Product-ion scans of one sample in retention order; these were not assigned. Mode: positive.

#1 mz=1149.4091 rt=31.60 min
# Dominant
871.1132 869.1154 870.1172
# Intermediate
872.1172 974.6119 1095.0439 1127.9686 391.2846 449.1181 1086.8496 1010.5119 1086.5226 329.9651 805.0238
# Minor
1087.1515 646.7335 1066.2596 472.9112

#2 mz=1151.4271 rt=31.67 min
# Dominant
873.1277 871.1295 813.1060 874.1317 872.1285
# Intermediate
811.1108 814.1083 974.6052 870.1209 812.1110 1128.5303 871.5694 1095.5822
# Minor
1087.4119 1010.5317 449.1274

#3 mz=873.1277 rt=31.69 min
# Dominant
813.1071 814.1124
# Intermediate
812.1126 593.2747 449.1186 533.2571 592.2653 391.2837 646.7318 855.1265 329.9650
# Minor
257.0291 652.4167 538.0302 793.2015 840.6479

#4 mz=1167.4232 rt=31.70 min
# Dominant
1149.4088 871.1135 1147.4100 889.1232 1150.4116 1148.4120 887.1252 869.1152
# Intermediate
872.1135 974.6175 890.1253 1128.5399 888.1277 1095.5989 870.1163 1010.5076 449.1154 1087.2882

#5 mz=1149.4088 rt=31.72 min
# Dominant
871.1130 869.1147 872.1157
# Intermediate
870.1176 974.6003 1095.4608 1128.4120 1010.5029 449.1156 391.2828 329.9606 646.7256 1087.4510 1087.1685
# Minor
708.6238 1087.0602

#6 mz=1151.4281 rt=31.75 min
# Dominant
873.1270 871.1296 813.1068 874.1310 872.1278
# Intermediate
811.1066 814.1108 974.5881 812.1117 449.1289
# Minor
871.5646 870.1249 391.2832 1127.6075 1010.5434

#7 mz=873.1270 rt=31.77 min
# Dominant
813.1068 814.1108 812.1127
# Intermediate
593.2733 533.2518 391.2833 449.1344
# Minor
594.2756 652.4427 294.1608 646.7505 389.3195

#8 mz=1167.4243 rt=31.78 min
# Dominant
1149.4091 1147.4103 889.1232 871.1123 1150.4108 1148.4141 887.1256 869.1129
# Intermediate
890.1255 872.1155 888.1299 1126.8431 974.5701 870.1182 1010.5254 1093.9506 449.1254 646.7407

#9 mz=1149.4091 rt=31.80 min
# Dominant
871.1125 869.1142 870.1164
# Intermediate
872.1135 974.5248 1126.8081 1010.5669 805.0355 449.1443
# Minor
1093.9221 1127.5037 646.7636

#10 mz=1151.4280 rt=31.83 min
# Dominant
873.1279 871.1304 813.1079 874.1320 872.1273
# Intermediate
811.1075 814.1100 974.5641 1127.2820 812.1147 1094.3712
# Minor
870.1207 391.2825

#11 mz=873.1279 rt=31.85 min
# Dominant
813.1071 814.1106
# Intermediate
812.1121 593.2738 449.1442 533.2552 805.0313
# Minor
391.2830 646.7628 389.2941 594.2777 855.1270

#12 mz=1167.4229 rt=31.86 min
# Dominant
1149.4086 889.1232 871.1124 1147.4087 1150.4124 1148.4143 887.1233
# Intermediate
869.1155 872.1140 890.1252 974.5704 1127.9122 870.1181 888.1254 1094.9717 449.1443 1010.5652 1086.8419

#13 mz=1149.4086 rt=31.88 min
# Dominant
871.1130 869.1145 872.1171 870.1167
# Intermediate
1095.2351 974.5879 1128.1802 1087.1652 974.4554 1010.5679 449.1416 1087.0314
# Minor
1139.2500 418.8890 805.0367 391.2816 855.1146 646.7654

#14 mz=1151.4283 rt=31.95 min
# Dominant
873.1276 874.1301 875.1270 813.1055 872.1285
# Intermediate
814.1108 815.1065 871.1307 812.1100 974.5745 1128.6108
# Minor
1010.5237 811.1124 1095.6581

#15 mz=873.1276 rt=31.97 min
# Dominant
813.1064 814.1105
# Intermediate
812.1126 593.2723 815.1047 389.2972 594.2755
# Minor
533.2524 592.2654 805.0221 793.2006 534.2532 646.7299 449.1228

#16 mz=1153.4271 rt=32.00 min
# Dominant
873.1278 875.1268 874.1304 813.1072
# Intermediate
815.1072 876.1294 814.1119 872.1236 816.1076
# Minor
974.6167 871.5703 974.5065 1128.2778

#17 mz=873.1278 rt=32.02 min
# Dominant
813.1070 814.1106
# Intermediate
593.2734 815.1089 812.1092 449.1269
# Minor
793.1995 592.2640 646.7483 594.2759 533.2516 389.3121

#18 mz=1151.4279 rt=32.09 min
# Dominant
873.1281 875.1273 874.1304 813.1074
# Intermediate
815.1053 876.1286 814.1108 872.1246 974.6120 816.1077 871.5692
# Minor
1127.0438

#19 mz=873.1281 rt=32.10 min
# Dominant
813.1072 814.1111
# Intermediate
593.2748 815.1109 449.1357 793.2068 646.7551
# Minor
812.1069 594.2789 533.2522 256.9547

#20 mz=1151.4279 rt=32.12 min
# Dominant
873.1279 874.1307 875.1276 872.1292 813.1074
# Intermediate
814.1111 815.1069 871.1282 974.6381 812.1108

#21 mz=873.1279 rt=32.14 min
# Dominant
813.1073 814.1109
# Intermediate
812.1118 593.2737 594.2791 533.2538 815.1063 449.1295

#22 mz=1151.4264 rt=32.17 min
# Dominant
873.1279 874.1310 875.1273 813.1072 872.1287
# Intermediate
815.1053 814.1111 871.1285 812.1098 974.5501
# Minor
1128.3708

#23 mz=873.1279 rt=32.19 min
# Dominant
813.1068 814.1097
# Intermediate
812.1122 593.2742 594.2763 592.2651
# Minor
815.1077 785.0692 533.2515 793.2104

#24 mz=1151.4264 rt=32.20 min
# Dominant
873.1277 875.1271 874.1301 813.1067
# Intermediate
876.1277 815.1066 814.1101 872.1242 974.6115 1128.6129
# Minor
816.1102 1010.5650

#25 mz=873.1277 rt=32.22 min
# Dominant
813.1071 814.1108
# Intermediate
593.2734 815.1061 592.2673 841.0987
# Minor
594.2778 389.2973 855.1171 845.1379 793.2064 449.1443 812.1053 391.2830

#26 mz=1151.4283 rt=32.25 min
# Dominant
873.1279 874.1304 875.1275 813.1071 872.1293
# Intermediate
814.1099 815.1058 871.1274 812.1118 974.5421
# Minor
1128.5535 1010.5649

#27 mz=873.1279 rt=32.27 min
# Dominant
813.1073 814.1102
# Intermediate
812.1118 593.2740 449.1449 594.2776 533.2536 815.1100
# Minor
592.2653 256.9652

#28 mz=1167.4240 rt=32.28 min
# Dominant
1149.4083 1150.4104 871.1129 889.1234 1151.4078 1148.4136
# Intermediate
890.1259 872.1150 873.1117 891.1205 974.5897 888.1273 870.1165 1094.8228 1127.7382 1086.7433 1010.5887
# Minor
974.7068

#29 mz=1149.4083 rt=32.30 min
# Dominant
871.1132 872.1149 870.1172
# Intermediate
974.6311 1127.3430 869.1108 1094.4338 449.1513 1010.5823
# Minor
329.9881

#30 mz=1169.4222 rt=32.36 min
# Dominant
1149.4087 1150.4108 1151.4083 889.1226 871.1127 873.1110
# Intermediate
891.1217 872.1135 890.1263 1152.4067 974.5760 1127.3307 1094.4216 874.1136 1010.6079 892.1259
# Minor
449.1607 391.2809

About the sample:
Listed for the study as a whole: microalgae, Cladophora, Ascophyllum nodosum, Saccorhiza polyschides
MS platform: LTQ Orbitrap
Study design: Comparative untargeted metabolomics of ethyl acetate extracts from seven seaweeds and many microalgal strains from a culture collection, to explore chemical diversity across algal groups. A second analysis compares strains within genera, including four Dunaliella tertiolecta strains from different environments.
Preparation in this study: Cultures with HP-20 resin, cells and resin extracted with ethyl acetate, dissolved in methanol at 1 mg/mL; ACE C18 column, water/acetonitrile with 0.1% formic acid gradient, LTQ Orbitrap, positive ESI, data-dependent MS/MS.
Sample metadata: material: microalgal culture extract; strain: CCAP 66-41; extract: ethyl acetate
Dataset: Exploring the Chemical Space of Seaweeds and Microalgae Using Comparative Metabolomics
